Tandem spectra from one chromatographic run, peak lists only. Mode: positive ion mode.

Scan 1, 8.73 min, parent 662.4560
strong (>30%): 662.4562
medium (5-30%): 117.0931 175.1359 389.2595
weak (<5%): 81.0337 115.0770 157.1254 233.1790 313.2041 331.2149 371.2489 429.2910 447.3016 505.3459 545.3763 563.3886 621.4299 659.4417

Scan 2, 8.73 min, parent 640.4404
strong (>30%): 640.4420
weak (<5%): 157.1261 590.3959 590.8990 604.4179 619.4235 636.8873 637.1394 637.4189

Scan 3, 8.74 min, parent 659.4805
strong (>30%): 117.0933 175.1361 233.1796 313.2043 389.2589 447.3011 505.3460 563.3890 621.4320 655.9505 656.4078 656.4457
medium (5-30%): 255.1626 331.2161 371.2483 429.2934 656.0695 656.7443

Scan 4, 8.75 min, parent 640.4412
strong (>30%): 640.4417
weak (<5%): 99.0822 157.1256 619.4214 619.9280 636.8873 637.4025

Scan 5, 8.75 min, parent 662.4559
strong (>30%): 662.4565
medium (5-30%): 117.0930 175.1363 389.2586 447.3026
weak (<5%): 157.1246 233.1792 255.1619 313.2046 331.2159 371.2495 429.2908 448.3036 487.3364 505.3463 563.3918 621.4324 659.4406

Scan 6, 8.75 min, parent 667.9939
strong (>30%): 117.0925 175.1362 233.1790 389.2597 447.3001 664.4439 664.7754 665.1140 666.4188
medium (5-30%): 186.1274 331.2148 505.3456 563.3889 621.4330 665.4469 665.9152 666.0822 666.1691

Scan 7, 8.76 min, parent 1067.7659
strong (>30%): 1067.7671
weak (<5%): 157.1252

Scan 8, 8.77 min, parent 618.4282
strong (>30%): 618.4290
weak (<5%): 157.1250 393.9761 413.9877 415.9825 455.9991 476.0042 477.9988 540.0177 558.0289 597.4058 597.9087 615.4122 615.7490 616.0789 616.4147

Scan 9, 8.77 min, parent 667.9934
strong (>30%): 117.0928 664.4442 664.7762 665.1068 665.4243 666.4177
medium (5-30%): 175.1362 233.1778 313.2065 389.2603 447.3018 505.3486 563.3911 665.4998 665.7480 665.9122 666.0831 666.1635

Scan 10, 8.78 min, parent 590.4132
strong (>30%): 590.4147
weak (<5%): 73.0673 184.0767 587.0722 587.3962 588.3925

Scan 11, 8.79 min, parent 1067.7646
strong (>30%): 1067.7666
weak (<5%): 157.1257 1065.7494

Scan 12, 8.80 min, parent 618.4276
strong (>30%): 618.4276
weak (<5%): 101.0619 157.1254 331.9613 393.9776 413.9835 415.9782 455.9952 476.0035 477.9984 540.0158 558.0278 596.4000 597.4086 615.4093 615.7457 616.0792 616.4128

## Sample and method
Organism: Mus musculus
MS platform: impact
Preparation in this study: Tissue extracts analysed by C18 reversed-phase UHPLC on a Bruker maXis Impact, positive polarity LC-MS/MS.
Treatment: Candida colonization
Method: C18 RP-UHPLC positive maXis Impact
Material: vagina
Repository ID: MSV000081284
